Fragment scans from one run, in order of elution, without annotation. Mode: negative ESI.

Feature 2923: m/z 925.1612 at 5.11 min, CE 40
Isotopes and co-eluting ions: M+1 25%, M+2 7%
strong (>30%): 78.959 140.012 202.079 203.087 214.049 451.087
medium (5-30%): 152.996 201.071

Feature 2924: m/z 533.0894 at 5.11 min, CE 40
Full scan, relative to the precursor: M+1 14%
strong (>30%): 78.959 140.012 202.079 203.087 214.049
medium (5-30%): 152.996 201.071 451.085

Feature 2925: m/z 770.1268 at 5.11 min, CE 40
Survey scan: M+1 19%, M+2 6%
strong (>30%): 78.959 140.012 201.071 202.079 203.087 214.049
medium (5-30%): 152.996 451.088 526.946
weak (<5%): 214.075

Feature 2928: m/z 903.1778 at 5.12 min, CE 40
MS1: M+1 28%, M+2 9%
strong (>30%): 201.071 202.079 203.087 214.048
medium (5-30%): 78.959 140.012 451.085

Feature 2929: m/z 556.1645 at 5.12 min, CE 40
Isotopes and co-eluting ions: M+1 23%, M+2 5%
strong (>30%): 78.959 140.012 201.071 202.079 203.087 214.049
medium (5-30%): 152.996

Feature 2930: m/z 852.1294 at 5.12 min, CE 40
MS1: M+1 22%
strong (>30%): 201.071 202.079 203.087 214.049
medium (5-30%): 78.959 140.012 152.996 202.103 451.085
weak (<5%): 526.948

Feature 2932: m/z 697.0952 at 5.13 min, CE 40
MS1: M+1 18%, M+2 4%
strong (>30%): 201.072 202.079 203.087 214.049
medium (5-30%): 78.959 140.012 152.996 296.053 432.969 451.088

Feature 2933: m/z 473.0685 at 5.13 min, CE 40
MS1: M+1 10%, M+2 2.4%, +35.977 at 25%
strong (>30%): 201.072 202.079 203.087
medium (5-30%): 78.959 140.012 152.996 203.051 214.049
weak (<5%): 337.981

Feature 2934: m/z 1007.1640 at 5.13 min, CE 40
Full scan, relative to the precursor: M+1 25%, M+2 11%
strong (>30%): 201.072 202.079 203.087
medium (5-30%): 214.050
weak (<5%): 78.959 140.012

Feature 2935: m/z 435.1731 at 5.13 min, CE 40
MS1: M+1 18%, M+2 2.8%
strong (>30%): 201.072 202.079 203.088
medium (5-30%): 74.025 118.052 171.042 435.172
weak (<5%): 127.052 196.073

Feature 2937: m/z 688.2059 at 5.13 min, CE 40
strong (>30%): 201.071 202.079 203.087 214.049
medium (5-30%): 78.959 140.012 451.087
weak (<5%): 152.997

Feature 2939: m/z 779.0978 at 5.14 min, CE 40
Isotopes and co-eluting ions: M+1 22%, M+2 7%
strong (>30%): 201.071 202.079 203.087
medium (5-30%): 78.959 140.012 214.048
weak (<5%): 59.014

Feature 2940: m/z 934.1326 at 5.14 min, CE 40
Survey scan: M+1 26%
strong (>30%): 201.071 202.079 203.087
weak (<5%): 214.048

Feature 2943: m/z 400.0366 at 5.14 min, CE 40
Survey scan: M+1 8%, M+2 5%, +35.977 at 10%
strong (>30%): 201.071 202.079 203.087
medium (5-30%): 78.959 174.978 256.981

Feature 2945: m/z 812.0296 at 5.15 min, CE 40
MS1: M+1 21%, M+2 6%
strong (>30%): 201.072 202.079 203.087
medium (5-30%): 174.978
weak (<5%): 202.103

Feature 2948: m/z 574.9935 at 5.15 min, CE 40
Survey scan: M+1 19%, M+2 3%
strong (>30%): 201.072 202.079 203.087
medium (5-30%): 59.014 141.017 246.982 328.983
weak (<5%): 202.103

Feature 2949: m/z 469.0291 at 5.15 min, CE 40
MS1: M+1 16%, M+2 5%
strong (>30%): 59.014 141.017 201.072 202.079 203.087
medium (5-30%): 223.020 304.940

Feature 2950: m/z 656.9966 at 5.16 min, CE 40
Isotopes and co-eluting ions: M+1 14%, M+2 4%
strong (>30%): 201.071 202.079 203.087 246.981
medium (5-30%): 59.014 141.017 328.984 410.987

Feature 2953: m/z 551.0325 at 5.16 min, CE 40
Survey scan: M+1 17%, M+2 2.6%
strong (>30%): 59.014 141.017 201.071 202.079 203.087
medium (5-30%): 222.937 223.020 304.940
weak (<5%): 116.973 305.024

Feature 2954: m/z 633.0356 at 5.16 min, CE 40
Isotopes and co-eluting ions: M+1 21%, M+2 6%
strong (>30%): 141.017 201.072 202.079 203.087
medium (5-30%): 59.014 222.936 304.939 305.024 386.942

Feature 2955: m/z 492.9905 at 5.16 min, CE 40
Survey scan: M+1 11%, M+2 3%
strong (>30%): 201.071 202.079 203.087 246.982
medium (5-30%): 59.014 141.017 328.985

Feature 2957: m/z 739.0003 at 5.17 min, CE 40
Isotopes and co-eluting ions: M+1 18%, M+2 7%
strong (>30%): 201.071 202.079 203.087 246.981
medium (5-30%): 59.014 141.017 328.985 410.988
weak (<5%): 492.995

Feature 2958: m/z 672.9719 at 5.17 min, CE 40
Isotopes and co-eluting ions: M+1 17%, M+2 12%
strong (>30%): 201.072 202.079 203.087
medium (5-30%): 59.014 141.017 246.981 328.983 410.988

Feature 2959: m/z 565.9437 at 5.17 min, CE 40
strong (>30%): 202.079 203.087
medium (5-30%): 78.959 201.072 445.983 547.928 565.943
weak (<5%): 150.042

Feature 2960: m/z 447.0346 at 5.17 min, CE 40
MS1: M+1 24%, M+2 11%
strong (>30%): 201.025 201.072 202.079 203.087
medium (5-30%): 59.014 200.954 282.958

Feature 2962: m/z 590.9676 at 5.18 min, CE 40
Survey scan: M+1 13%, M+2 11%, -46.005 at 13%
strong (>30%): 201.071 202.079 203.087
medium (5-30%): 59.014 141.017 246.981 328.985

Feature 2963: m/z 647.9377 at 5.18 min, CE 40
strong (>30%): 201.071 202.079 203.087
medium (5-30%): 202.056 587.917

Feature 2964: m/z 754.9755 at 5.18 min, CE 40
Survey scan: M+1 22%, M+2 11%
strong (>30%): 201.071 202.079 203.087
medium (5-30%): 59.014 141.017 246.981 328.984 410.988

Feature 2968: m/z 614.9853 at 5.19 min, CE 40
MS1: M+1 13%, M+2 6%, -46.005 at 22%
strong (>30%): 201.071 202.079 203.087
medium (5-30%): 59.014 141.017 246.982 328.985
weak (<5%): 286.975

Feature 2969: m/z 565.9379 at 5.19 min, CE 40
strong (>30%): 201.071 202.079 203.087
medium (5-30%): 78.959 202.056 445.987 547.932 565.938
weak (<5%): 331.945

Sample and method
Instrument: Thermo Orbitrap Exploris 120
Run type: pooled QC
Sample: material: Tumor cells; chromatography: HILIC; Atlantis Premier BEH Z-HILIC Column (2.1 × 100 mm, 1.7 μm)
Project: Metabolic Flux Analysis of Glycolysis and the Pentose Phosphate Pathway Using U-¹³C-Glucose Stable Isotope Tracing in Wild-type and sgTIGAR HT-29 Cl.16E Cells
